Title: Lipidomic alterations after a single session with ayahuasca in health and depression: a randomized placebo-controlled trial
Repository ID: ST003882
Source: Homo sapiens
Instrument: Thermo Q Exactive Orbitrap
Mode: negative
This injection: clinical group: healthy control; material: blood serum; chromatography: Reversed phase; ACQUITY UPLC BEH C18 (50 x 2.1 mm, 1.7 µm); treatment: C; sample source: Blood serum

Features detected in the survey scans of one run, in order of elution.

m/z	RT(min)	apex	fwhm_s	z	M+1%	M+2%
227.0923	8.08	8.5e4	9	-	-	-
747.5662	8.10	1.6e5	27	-	-	-
445.2431	8.10	1.1e5	30	-	-	-
213.0155	8.10	9.2e4	18	-	-	-
282.9711	8.10	7.7e4	4	-	-	-
568.3624	8.11	1.9e5	12	-	-	-
202.0297	8.11	1.8e5	8	-	-	-
271.2282	8.11	1.4e5	21	-	-	-
375.1662	8.11	1.1e5	7	-	-	-
137.0274	8.12	3.7e5	5	-	-	-
248.0801	8.12	1.7e5	18	-	-	-
299.1497	8.12	1.5e5	16	-	-	-
270.2523	8.12	1.4e5	16	-	-	-
259.1552	8.12	1.4e5	18	-	-	-
127.0764	8.12	9.7e4	6	-	-	-
169.0170	8.12	9.3e4	4	-	-	-
418.9138	8.12	9.1e4	8	-	-	-
465.5827	8.13	1.8e5	8	-	-	-
685.6004	8.13	1.5e5	12	-	-	-
163.0401	8.13	1.3e5	7	-	-	-
401.2185	8.13	1.3e5	25	-	-	-
192.1395	8.13	1.2e5	29	-	-	-
333.1554	8.13	1.1e5	6	-	-	-
301.1657	8.13	9.0e4	18	-	-	-
217.0135	8.15	2.1e5	18	-	-	-
283.1915	8.15	1.3e5	7	-	-	-
717.4628	8.15	1.3e5	8	-	-	-
319.0339	8.15	1.2e5	10	-	-	-
377.0036	8.15	1.1e5	19	-	-	-
663.3180	8.15	1.1e5	5	-	-	-
624.2360	8.16	1.7e5	30	-	-	-
415.2336	8.16	1.3e5	16	-	-	-
592.3202	8.16	1.1e5	10	-	-	-
159.1025	8.16	1.1e5	6	-	-	-
549.2595	8.16	1.0e5	7	-	-	-
345.1554	8.16	9.9e4	10	-	-	-
243.1602	8.17	1.4e5	25	-	-	-
186.1137	8.17	1.2e5	16	-	-	-
371.8682	8.17	1.0e5	5	-	-	-
468.5517	8.17	8.2e4	5	-	-	-
125.0431	8.17	8.1e4	7	-	-	-
337.3112	8.18	4.7e5	4	-	-	-
763.5879	8.18	3.6e5	31	-	-	-
397.3316	8.18	1.4e5	7	-	-	-
681.5780	8.18	1.3e5	8	-	-	-
246.9941	8.18	1.1e5	5	-	-	-
137.0275	8.20	4.4e5	26	-	-	-
465.5740	8.20	3.4e5	4	-	-	-
548.2577	8.20	3.2e5	28	-	-	-
597.2181	8.20	2.6e5	21	-	-	-
843.5848	8.20	2.6e5	25	-	-	-
379.2520	8.20	2.5e5	27	-	-	-
818.5914	8.20	2.3e5	6	-	-	-
779.5889	8.20	1.7e5	7	-	-	-
466.2654	8.20	1.7e5	7	-	-	-
300.2627	8.20	1.6e5	36	-	-	-
641.2610	8.20	1.6e5	6	-	-	-
687.5414	8.20	1.6e5	21	1	51	-
461.2402	8.20	1.4e5	11	-	-	-
604.2523	8.20	1.4e5	7	-	-	-
257.1031	8.20	1.2e5	25	-	-	-
731.4773	8.20	1.2e5	12	-	-	-
161.0455	8.20	8.8e4	7	-	-	-
182.9887	8.20	8.5e4	6	-	-	-
465.0327	8.21	2.4e5	4	-	-	-
532.2865	8.21	1.4e5	22	-	-	-
485.2134	8.21	1.4e5	8	-	-	-
255.1241	8.21	1.3e5	11	-	-	-
183.0330	8.21	1.2e5	20	-	-	-
241.1446	8.21	1.1e5	36	-	-	-
285.1345	8.21	1.1e5	8	-	-	-
203.9909	8.22	1.3e5	13	-	-	-
253.2174	8.23	2.5e5	29	-	-	-
178.1237	8.23	1.6e5	13	-	-	-
625.2865	8.23	1.4e5	12	-	-	-
474.8529	8.23	1.2e5	6	-	-	-
303.1451	8.23	1.1e5	18	-	-	-
492.2467	8.24	2.9e5	55	-	-	-
509.3586	8.24	1.8e5	7	-	-	-
327.2538	8.24	1.5e5	12	-	-	-
200.1737	8.24	1.3e5	27	-	-	-
285.2073	8.24	1.1e5	7	-	-	-
122.0329	8.24	1.0e5	13	-	-	-
408.2862	8.24	1.0e5	9	-	-	-
141.0112	8.26	2.9e5	8	-	-	-
144.1110	8.26	2.3e5	15	-	-	-
268.9013	8.26	1.8e5	6	-	-	-
291.0077	8.26	1.2e5	4	-	-	-
621.2988	8.27	1.9e5	16	-	-	-
407.2934	8.27	1.5e5	9	-	-	-
140.9729	8.27	1.4e5	12	-	-	-
389.1826	8.27	1.2e5	9	-	-	-
495.3176	8.27	1.2e5	12	-	-	-
217.0123	8.28	2.6e5	38	-	-	-
446.2605	8.28	1.8e5	13	-	-	-
273.1345	8.28	1.8e5	36	-	-	-
257.1397	8.28	1.6e5	23	-	-	-
327.1805	8.28	1.5e5	37	-	-	-
884.5373	8.28	1.3e5	10	-	-	-
294.1792	8.28	1.2e5	7	-	-	-
203.0294	8.28	1.2e5	19	-	-	-
778.5871	8.29	3.6e5	10	-	-	-
468.2470	8.29	2.9e5	27	-	-	-
509.3517	8.29	2.2e5	4	-	-	-
202.0296	8.29	1.8e5	5	-	-	-
517.2797	8.29	1.4e5	13	-	-	-
777.6147	8.29	1.2e5	4	-	-	-
217.1079	8.29	1.2e5	10	-	-	-
131.0713	8.29	1.2e5	10	-	-	-
127.0400	8.29	9.2e4	4	-	-	-
438.2775	8.31	1.9e5	34	-	-	-
280.2363	8.31	1.9e5	28	-	-	-
586.3347	8.31	1.5e5	7	-	-	-
271.2282	8.31	1.5e5	6	-	-	-
361.1867	8.31	1.4e5	5	-	-	-
387.2741	8.31	1.3e5	11	-	-	-
186.1136	8.31	1.2e5	8	-	-	-
371.2080	8.31	9.3e4	7	-	-	-
298.1562	8.32	1.7e5	6	-	-	-
314.9805	8.32	1.7e5	10	-	-	-
271.1190	8.32	1.6e5	21	-	-	-
473.2825	8.32	1.3e5	6	-	-	-
347.1712	8.32	1.3e5	8	-	-	-
371.1700	8.32	1.1e5	7	-	-	-
315.1810	8.32	9.6e4	7	-	-	-
465.5734	8.33	3.8e5	7	-	-	-
431.2280	8.33	1.4e5	5	-	-	-
229.1442	8.33	1.2e5	6	-	-	-
302.9989	8.33	1.2e5	12	-	-	-
437.2766	8.34	4.8e5	48	-	-	-
242.2207	8.34	2.9e5	32	-	-	-
141.0111	8.34	2.7e5	7	-	-	-
411.3483	8.34	1.7e5	53	-	-	-
225.1132	8.34	1.6e5	13	-	-	-
141.0622	8.34	1.4e5	10	-	-	-
276.9430	8.34	1.2e5	4	-	-	-
621.2080	8.35	2.5e5	55	-	-	-
509.3590	8.35	2.2e5	12	-	-	-
466.4336	8.35	1.7e5	26	-	-	-
241.1446	8.35	1.4e5	11	-	-	-
173.0454	8.35	1.4e5	13	-	-	-
592.3213	8.35	1.4e5	12	-	-	-
157.0505	8.35	1.3e5	52	-	-	-
346.8783	8.35	1.2e5	16	-	-	-
125.0971	8.35	1.2e5	5	-	-	-
466.3374	8.37	2.5e5	8	-	-	-
228.0455	8.37	1.8e5	9	-	-	-
543.3215	8.37	1.7e5	20	-	-	-
535.4718	8.37	1.6e5	13	-	-	-
396.9834	8.37	1.5e5	9	-	-	-
529.2691	8.37	1.4e5	10	-	-	-
883.5336	8.38	2.8e5	13	-	-	-
412.8960	8.38	2.0e5	9	-	-	-
717.4625	8.38	1.7e5	22	-	-	-
329.1605	8.38	1.3e5	35	-	-	-
551.3432	8.38	1.2e5	6	-	-	-
537.4877	8.39	2.2e5	34	-	-	-
194.9886	8.39	1.4e5	15	-	-	-
183.0329	8.39	1.3e5	5	-	-	-
677.2892	8.39	9.1e4	7	-	-	-
465.4307	8.40	3.8e5	24	-	-	-
468.2468	8.40	2.5e5	15	-	-	-
351.2206	8.40	1.8e5	17	-	-	-
227.1653	8.40	1.7e5	13	-	-	-
732.4803	8.40	1.4e5	8	-	-	-
209.0043	8.40	1.2e5	21	-	-	-
616.2721	8.40	1.1e5	4	-	-	-
465.0399	8.42	4.3e5	19	-	-	-
859.5330	8.42	2.6e5	10	-	-	-
415.2329	8.42	1.7e5	12	-	-	-
268.9014	8.42	1.6e5	15	-	-	-
173.1182	8.42	1.4e5	15	-	-	-
625.2361	8.42	1.3e5	6	-	-	-
434.9329	8.42	1.2e5	18	-	-	-
408.2863	8.43	2.1e5	15	-	-	-
279.9179	8.43	1.9e5	9	-	-	-
765.2867	8.43	1.9e5	13	-	-	-
113.0608	8.43	1.7e5	19	-	-	-
499.2699	8.43	1.5e5	8	-	-	-
375.1659	8.43	1.3e5	7	-	-	-
287.0445	8.43	1.3e5	6	-	-	-
328.9589	8.43	1.2e5	10	-	-	-
648.5143	8.43	1.2e5	10	-	-	-
318.9952	8.43	1.1e5	11	-	-	-
485.2136	8.44	1.7e5	17	-	-	-
257.1395	8.44	1.4e5	11	-	-	-
354.0135	8.44	1.3e5	8	-	-	-
629.3018	8.44	1.2e5	4	-	-	-
159.1026	8.44	1.2e5	10	-	-	-
137.0246	8.44	1.2e5	6	-	-	-
116.4532	8.44	1.2e5	30	-	-	-
363.0427	8.44	9.4e4	4	-	-	-
463.2931	8.45	1.9e5	46	-	-	-
466.3540	8.45	1.8e5	10	-	-	-
300.0808	8.45	1.8e5	20	-	-	-
127.0400	8.45	1.2e5	7	-	-	-
841.5788	8.46	3.5e5	26	-	-	-
270.2523	8.46	2.2e5	23	-	-	-
267.2330	8.46	1.8e5	26	-	-	-
173.0818	8.46	1.7e5	34	-	-	-
691.3389	8.46	1.5e5	13	-	-	-
203.0289	8.46	1.3e5	10	-	-	-
327.2540	8.46	1.3e5	4	-	-	-
345.1555	8.46	1.3e5	13	-	-	-
221.0665	8.46	1.3e5	6	-	-	-
172.1425	8.48	2.1e5	31	-	-	-
663.5285	8.48	1.9e5	23	-	-	-
687.5422	8.48	1.7e5	8	-	-	-
299.1499	8.48	1.2e5	20	-	-	-
245.1030	8.48	1.2e5	5	-	-	-
698.3285	8.48	1.2e5	9	-	-	-
141.0112	8.49	2.7e5	9	-	-	-
203.9906	8.49	1.4e5	9	-	-	-
125.0431	8.49	1.0e5	7	-	-	-
659.5499	8.50	3.4e5	17	-	-	-
465.5672	8.50	3.4e5	10	-	-	-
407.2935	8.50	2.2e5	6	-	-	-
285.2074	8.50	1.8e5	6	-	-	-
174.9924	8.50	1.3e5	15	-	-	-
842.5818	8.50	1.3e5	9	-	-	-
846.6214	8.51	4.2e5	38	-	-	-
855.5912	8.51	2.3e5	21	-	-	-
687.5723	8.51	2.2e5	42	-	-	-
248.0800	8.51	2.2e5	6	-	-	-
180.0665	8.51	1.9e5	21	-	-	-
913.5565	8.51	1.8e5	5	-	-	-
565.2675	8.51	1.7e5	8	-	-	-
401.2187	8.51	1.7e5	14	-	-	-
466.5763	8.51	1.6e5	32	-	-	-
484.3125	8.51	1.5e5	5	-	-	-
243.1601	8.51	1.4e5	14	-	-	-
178.1237	8.51	1.3e5	13	-	-	-
509.3339	8.51	1.3e5	4	-	-	-
627.3415	8.51	1.2e5	12	-	-	-
257.2397	8.52	2.1e5	18	-	-	-
293.8912	8.52	1.8e5	7	-	-	-
390.2949	8.52	1.5e5	23	-	-	-
274.9621	8.52	1.4e5	10	-	-	-
118.0411	8.52	1.3e5	6	-	-	-
405.2132	8.52	1.2e5	4	-	-	-
183.0330	8.52	1.1e5	4	-	-	-
466.3374	8.54	3.3e5	8	-	-	-
391.3055	8.54	3.2e5	43	-	-	-
460.3307	8.54	2.6e5	20	-	-	-
779.5898	8.54	1.7e5	7	-	-	-
588.3072	8.54	1.6e5	29	-	-	-
367.2614	8.54	1.3e5	4	-	-	-
100.9336	8.54	1.3e5	8	-	-	-
846.6787	8.54	1.2e5	8	-	-	-
382.0121	8.55	1.9e5	35	-	-	-
441.0175	8.55	1.5e5	12	-	-	-
351.2204	8.55	1.4e5	7	-	-	-
202.9969	8.55	1.1e5	7	-	-	-
776.6163	8.56	3.3e5	7	-	-	-
407.2650	8.56	3.2e5	22	-	-	-
647.5113	8.56	2.9e5	6	-	-	-
793.5680	8.56	2.1e5	26	-	-	-
418.9138	8.56	1.3e5	13	-	-	-
112.0016	8.56	1.3e5	9	-	-	-
329.1604	8.57	1.6e5	7	-	-	-
465.3614	8.59	4.4e5	26	-	-	-
465.0338	8.59	4.0e5	8	-	-	-
479.3057	8.59	2.4e5	13	-	-	-
126.9050	8.59	2.2e5	23	-	-	-
216.9890	8.59	1.8e5	3	-	-	-
359.1710	8.59	1.8e5	50	-	-	-
221.0666	8.59	1.6e5	4	-	-	-
255.9492	8.59	1.2e5	4	-	-	-
403.1964	8.59	9.6e4	7	-	-	-
381.3376	8.60	3.1e5	50	-	-	-
146.0247	8.60	2.2e5	42	-	-	-
434.9327	8.60	1.8e5	12	-	-	-
360.9770	8.60	1.6e5	18	-	-	-
333.1556	8.60	1.5e5	6	-	-	-
605.2511	8.60	1.5e5	5	-	-	-
415.1979	8.60	1.5e5	12	-	-	-
593.5156	8.60	1.4e5	5	-	-	-
298.2468	8.60	1.3e5	6	-	-	-
223.0282	8.60	1.3e5	5	-	-	-
159.1025	8.60	1.2e5	10	-	-	-
229.1081	8.60	1.2e5	17	-	-	-
158.9889	8.60	1.2e5	9	-	-	-
423.3840	8.61	3.5e5	26	-	-	-
517.3014	8.61	2.1e5	25	-	-	-
283.1916	8.61	1.5e5	7	-	-	-
176.9812	8.61	1.5e5	6	-	-	-
113.0607	8.61	1.3e5	7	-	-	-
625.2869	8.62	1.9e5	15	-	-	-
597.2181	8.62	1.7e5	9	-	-	-
529.2695	8.62	1.4e5	7	-	-	-
413.2204	8.62	1.3e5	15	-	-	-
375.2936	8.64	4.0e5	50	-	-	-
337.2360	8.64	4.0e5	29	-	-	-
660.5536	8.64	2.0e5	38	-	-	-
291.0076	8.64	1.8e5	24	-	-	-
675.5418	8.64	1.8e5	6	-	-	-
203.0296	8.64	1.8e5	9	-	-	-
592.3209	8.64	1.4e5	8	-	-	-
389.1818	8.64	1.3e5	7	-	-	-
603.3057	8.64	1.2e5	3	-	-	-
466.0480	8.64	1.1e5	7	-	-	-
393.2672	8.64	1.0e5	14	-	-	-
487.2898	8.65	3.1e5	27	-	-	-
237.9927	8.65	2.5e5	5	-	-	-
421.3091	8.65	2.1e5	4	-	-	-
369.3010	8.65	2.0e5	31	-	-	-
209.0044	8.65	1.3e5	5	-	-	-
331.1397	8.66	2.0e5	33	-	-	-
298.1564	8.66	1.7e5	31	-	-	-
178.0954	8.66	1.6e5	7	-	-	-
448.2915	8.66	1.3e5	12	-	-	-
301.0109	8.66	1.1e5	6	-	-	-
293.8914	8.66	1.0e5	4	-	-	-
311.9018	8.66	1.0e5	7	-	-	-
909.5505	8.67	4.8e5	4	1	77	-
192.1394	8.67	2.1e5	15	-	-	-
845.6750	8.67	2.0e5	28	-	-	-
314.9804	8.67	1.9e5	19	-	-	-
241.1809	8.67	1.7e5	32	-	-	-
336.9100	8.67	1.5e5	62	-	-	-
301.0775	8.67	1.4e5	4	-	-	-
141.0626	8.67	1.3e5	4	-	-	-
637.3055	8.68	1.9e5	15	-	-	-
282.2522	8.68	1.9e5	29	-	-	-
336.9644	8.68	1.9e5	27	-	-	-
396.9835	8.68	1.8e5	11	-	-	-
271.2281	8.68	1.7e5	19	-	-	-
510.3538	8.68	1.6e5	17	-	-	-
358.9455	8.68	1.3e5	10	-	-	-
467.2302	8.68	1.0e5	6	-	-	-
445.2677	8.70	2.5e5	7	-	-	-
343.1760	8.70	1.8e5	12	-	-	-
354.0143	8.70	1.5e5	9	-	-	-
341.1957	8.70	1.5e5	7	-	-	-
663.5289	8.70	1.2e5	7	-	-	-
581.5162	8.70	1.1e5	4	-	-	-
515.2811	8.71	3.1e5	17	-	-	-
318.9951	8.71	2.0e5	3	-	-	-
285.0263	8.71	1.9e5	29	-	-	-
487.2097	8.71	1.7e5	7	-	-	-
412.8960	8.71	1.7e5	7	-	-	-
509.3156	8.71	1.6e5	7	-	-	-
226.1450	8.71	1.5e5	6	-	-	-
116.4532	8.71	1.2e5	27	-	-	-
217.0132	8.72	3.4e5	61	-	-	-
228.0454	8.72	2.4e5	11	-	-	-
345.1555	8.72	1.7e5	11	-	-	-
393.1709	8.72	1.6e5	8	-	-	-
401.1819	8.72	1.5e5	12	-	-	-
317.1968	8.72	1.5e5	4	-	-	-
461.2399	8.72	1.4e5	11	-	-	-
217.1081	8.72	1.4e5	20	-	-	-
243.1238	8.73	2.2e5	39	-	-	-
162.0197	8.73	1.9e5	14	-	-	-
224.0233	8.73	1.7e5	21	-	-	-
168.0196	8.73	1.5e5	33	-	-	-
361.1869	8.73	1.3e5	12	-	-	-
367.2612	8.73	1.2e5	7	-	-	-
276.9431	8.73	1.2e5	10	-	-	-
313.1652	8.74	2.5e5	20	-	-	-
329.1604	8.74	1.7e5	11	-	-	-
259.1553	8.74	1.5e5	30	-	-	-
629.3388	8.74	1.5e5	4	-	-	-
641.2618	8.76	4.9e5	7	1	45	-
640.2655	8.76	4.3e5	8	-	-	-
497.3161	8.76	3.4e5	10	-	-	-
693.3013	8.76	3.2e5	39	-	-	-
551.3429	8.76	2.7e5	22	-	-	-
717.4627	8.76	2.7e5	19	-	-	-
633.4941	8.76	2.2e5	7	-	-	-
257.1031	8.76	1.8e5	26	-	-	-
747.3305	8.76	1.8e5	7	-	-	-
801.2631	8.76	1.8e5	11	-	-	-
200.1738	8.76	1.7e5	7	-	-	-
360.0171	8.76	1.5e5	9	-	-	-
803.2610	8.76	1.2e5	5	-	-	-
967.5521	8.77	3.4e5	4	1	75	-
681.3021	8.77	2.8e5	17	-	-	-
839.5741	8.77	2.2e5	11	-	-	-
377.0036	8.77	2.2e5	20	-	-	-
373.1864	8.77	2.2e5	45	-	-	-
463.3282	8.77	2.1e5	19	-	-	-
447.3344	8.77	1.9e5	15	-	-	-
363.0424	8.77	1.7e5	8	-	-	-
173.1182	8.77	1.2e5	10	-	-	-
387.0260	8.78	3.2e5	60	-	-	-
183.0330	8.78	1.9e5	25	-	-	-
243.1600	8.78	1.9e5	8	-	-	-
449.0991	8.78	1.8e5	5	-	-	-
225.1133	8.78	1.5e5	10	-	-	-
203.9827	8.78	1.5e5	15	-	-	-
134.8652	8.78	1.5e5	4	-	-	-
126.9872	8.78	1.4e5	4	-	-	-
465.5832	8.79	3.6e5	13	-	-	-
407.2650	8.79	2.5e5	9	-	-	-
446.2607	8.79	2.4e5	26	-	-	-
731.4774	8.79	2.3e5	46	-	-	-
431.2281	8.79	2.1e5	32	-	-	-
248.0799	8.79	1.9e5	9	-	-	-
466.0410	8.79	1.7e5	45	-	-	-
